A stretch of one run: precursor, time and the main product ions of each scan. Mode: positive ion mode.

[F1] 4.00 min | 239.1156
-----
105.032 <3818>
106.036 <449>
163.074 <10000>
164.077 <1061>
-----

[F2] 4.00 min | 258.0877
-----
102.142 <245>
105.032 <6235>
106.033 <701>
160.989 <321>
163.073 <10000>
164.078 <980>
197.009 <388>
215.016 <431>
217.080 <507>
236.089 <482>
239.125 <4038>
240.128 <1107>
241.133 <279>
245.091 <524>
-----

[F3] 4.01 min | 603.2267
-----
125.060 <407>
217.079 <268>
261.107 <1876>
262.113 <386>
331.193 <364>
363.169 <354>
365.134 <10000>
366.136 <2646>
367.143 <696>
385.127 <257>
403.242 <354>
451.754 <289>
479.143 <354>
490.357 <322>
-----

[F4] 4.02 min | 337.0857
-----
120.932 <2613>
144.039 <2955>
149.983 <2613>
183.061 <2613>
201.116 <4660>
210.133 <2728>
219.083 <2841>
230.103 <2728>
238.091 <2955>
297.060 <5227>
300.080 <2841>
311.056 <4204>
335.177 <10000>
335.225 <3411>
-----

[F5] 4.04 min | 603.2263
-----
160.991 <424>
187.072 <250>
203.103 <231>
214.135 <269>
261.106 <3533>
262.110 <269>
306.103 <318>
365.134 <10000>
366.137 <2935>
367.144 <914>
378.111 <260>
407.162 <308>
488.308 <279>
593.488 <289>
-----

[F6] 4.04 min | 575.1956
-----
160.989 <344>
179.001 <510>
261.107 <4062>
262.105 <454>
263.114 <386>
335.139 <344>
335.179 <399>
337.102 <10000>
337.186 <399>
338.105 <2866>
339.109 <496>
340.068 <812>
358.080 <909>
365.134 <1047>
-----

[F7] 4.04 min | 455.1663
-----
109.065 <1021>
201.116 <1102>
227.112 <1306>
237.074 <1021>
245.096 <1021>
249.100 <1266>
256.134 <1183>
261.108 <10000>
262.113 <1266>
339.153 <1102>
364.155 <1021>
407.179 <1061>
434.255 <1061>
453.270 <1021>
-----

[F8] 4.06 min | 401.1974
-----
157.085 <6528>
163.074 <5415>
171.099 <7637>
172.103 <3611>
175.098 <5278>
189.111 <8472>
213.110 <4583>
214.116 <5278>
215.078 <3750>
227.126 <10000>
271.107 <3472>
383.207 <6943>
384.200 <3611>
399.303 <5278>
-----

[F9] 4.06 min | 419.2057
-----
107.087 <887>
171.101 <784>
213.109 <5239>
214.116 <1113>
217.143 <1299>
227.126 <7114>
228.127 <1010>
231.121 <3896>
232.122 <928>
245.136 <3938>
383.205 <4619>
387.238 <804>
401.214 <10000>
402.218 <3340>
-----

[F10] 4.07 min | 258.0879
-----
105.032 <1862>
117.089 <1851>
160.988 <275>
163.074 <10000>
164.077 <755>
197.010 <272>
206.084 <260>
215.019 <215>
236.088 <208>
239.126 <8325>
240.130 <1663>
-----

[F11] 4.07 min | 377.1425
-----
105.030 <490>
157.050 <387>
160.989 <697>
179.001 <490>
197.006 <761>
197.080 <594>
215.021 <632>
258.099 <10000>
260.094 <620>
277.070 <891>
295.085 <1277>
297.097 <374>
313.095 <748>
375.183 <606>
-----

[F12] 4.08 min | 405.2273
-----
125.096 <1710>
143.103 <895>
171.099 <1605>
172.102 <1079>
189.108 <2368>
217.142 <6396>
227.127 <2632>
245.135 <5552>
246.140 <2605>
247.140 <1000>
313.192 <1421>
369.225 <2659>
387.236 <10000>
388.241 <1763>
-----

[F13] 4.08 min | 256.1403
-----
105.031 <3098>
117.089 <967>
119.096 <380>
145.064 <230>
163.073 <10000>
164.076 <1387>
178.996 <325>
197.009 <277>
209.059 <301>
217.079 <254>
236.090 <238>
239.123 <808>
240.128 <254>
245.090 <246>
-----

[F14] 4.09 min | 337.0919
-----
105.032 <3049>
106.034 <2440>
107.040 <3049>
133.093 <2562>
167.990 <2562>
203.100 <3049>
229.091 <3172>
247.133 <2928>
262.824 <2562>
270.067 <4026>
295.022 <2684>
297.058 <6221>
335.174 <5856>
335.218 <10000>
-----

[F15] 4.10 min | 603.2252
-----
126.058 <407>
231.138 <485>
261.108 <2332>
262.110 <469>
263.117 <610>
265.135 <485>
266.067 <391>
268.163 <391>
333.182 <438>
337.111 <657>
365.134 <10000>
366.137 <3130>
367.138 <1096>
387.192 <532>
-----

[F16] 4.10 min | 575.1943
-----
108.079 <426>
259.150 <426>
261.107 <4167>
262.114 <1407>
295.158 <518>
336.180 <500>
336.858 <500>
337.103 <10000>
337.194 <667>
338.105 <2426>
339.114 <926>
365.135 <2389>
366.146 <555>
561.339 <537>
-----

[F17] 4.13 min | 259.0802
-----
106.084 <2257>
117.088 <1344>
135.119 <1290>
139.072 <1666>
163.077 <1720>
164.077 <1827>
175.109 <1452>
199.167 <10000>
200.172 <3118>
211.137 <1290>
212.109 <1397>
230.103 <1505>
245.090 <1452>
245.181 <1344>
-----

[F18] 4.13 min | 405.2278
-----
125.094 <524>
171.100 <1851>
189.108 <1226>
217.141 <1327>
227.127 <1494>
228.126 <435>
245.136 <2452>
246.139 <558>
277.216 <468>
369.223 <2507>
387.234 <10000>
388.239 <2163>
389.237 <1070>
405.223 <479>
-----

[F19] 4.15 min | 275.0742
-----
105.032 <5591>
107.085 <3971>
153.089 <3971>
153.119 <3531>
158.101 <3679>
169.043 <3531>
177.088 <3826>
179.030 <3679>
207.032 <3679>
207.092 <3679>
211.094 <3826>
217.081 <10000>
221.155 <4562>
258.235 <3531>
-----

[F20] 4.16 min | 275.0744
-----
101.949 <3748>
105.034 <7143>
107.081 <3748>
115.052 <4105>
119.079 <3748>
146.159 <3929>
147.114 <6786>
149.091 <3929>
175.112 <4820>
217.079 <10000>
230.082 <4643>
239.126 <3929>
255.148 <3929>
258.133 <5000>
-----

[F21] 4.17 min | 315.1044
-----
105.032 <2515>
106.032 <967>
107.035 <718>
149.057 <10000>
150.062 <3232>
151.069 <635>
177.087 <1851>
193.017 <663>
209.117 <1077>
215.020 <884>
234.135 <746>
277.212 <1022>
299.113 <718>
313.159 <1409>
-----

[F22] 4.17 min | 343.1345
-----
105.031 <6533>
106.033 <710>
155.108 <649>
163.073 <10000>
164.076 <2474>
209.114 <710>
217.083 <527>
241.166 <507>
257.159 <527>
258.101 <548>
267.157 <933>
273.176 <507>
289.181 <629>
309.198 <670>
-----

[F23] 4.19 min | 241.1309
-----
105.032 <6548>
106.035 <1064>
112.991 <774>
134.106 <710>
144.990 <742>
151.108 <677>
159.964 <710>
163.074 <10000>
167.077 <839>
196.926 <710>
217.954 <742>
222.109 <871>
222.145 <677>
222.213 <677>
-----

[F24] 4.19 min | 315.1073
-----
105.032 <3721>
106.034 <521>
115.054 <521>
133.102 <498>
149.057 <10000>
150.062 <1256>
155.063 <545>
155.108 <498>
177.090 <2203>
193.086 <687>
221.115 <569>
300.142 <687>
306.134 <521>
313.166 <877>
-----

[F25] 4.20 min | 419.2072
-----
101.058 <703>
111.043 <1210>
112.047 <234>
129.052 <303>
183.098 <208>
201.110 <10000>
202.113 <1364>
219.120 <273>
273.168 <2983>
274.172 <508>
291.179 <299>
401.214 <5088>
402.216 <1403>
403.220 <254>
-----

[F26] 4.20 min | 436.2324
-----
101.058 <1285>
111.043 <1265>
129.053 <703>
201.110 <10000>
202.114 <815>
273.168 <3271>
274.171 <520>
291.179 <555>
329.157 <541>
377.156 <941>
401.215 <7656>
402.217 <1523>
403.215 <555>
419.221 <703>
-----

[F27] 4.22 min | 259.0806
-----
94.866 <6102>
129.091 <6102>
137.056 <10000>
165.083 <5857>
167.141 <10000>
177.171 <5613>
183.988 <6830>
193.081 <7562>
201.189 <6102>
217.081 <7562>
225.151 <6341>
227.054 <7318>
227.091 <6585>
237.101 <5613>
-----

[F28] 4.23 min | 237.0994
-----
94.023 <871>
97.061 <1000>
103.135 <936>
105.032 <5967>
115.072 <3774>
116.080 <1226>
157.015 <710>
163.074 <10000>
164.080 <1355>
177.038 <871>
195.094 <1194>
197.015 <710>
212.057 <774>
222.107 <968>
-----

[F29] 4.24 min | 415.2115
-----
125.092 <2778>
126.098 <2916>
135.080 <1874>
171.098 <6528>
177.085 <1945>
183.134 <2014>
189.112 <3957>
191.069 <2569>
227.126 <10000>
233.111 <2429>
261.106 <8816>
397.218 <2638>
413.182 <2778>
413.254 <2569>
-----

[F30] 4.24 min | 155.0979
-----
91.054 <397>
93.068 <271>
95.050 <871>
95.084 <881>
96.050 <271>
99.043 <416>
107.083 <310>
109.063 <397>
109.100 <10000>
110.005 <261>
110.104 <1616>
119.082 <958>
137.094 <2256>
138.096 <784>
-----

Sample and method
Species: Homo sapiens
Instrument: maXis
This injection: material: skin swab
Data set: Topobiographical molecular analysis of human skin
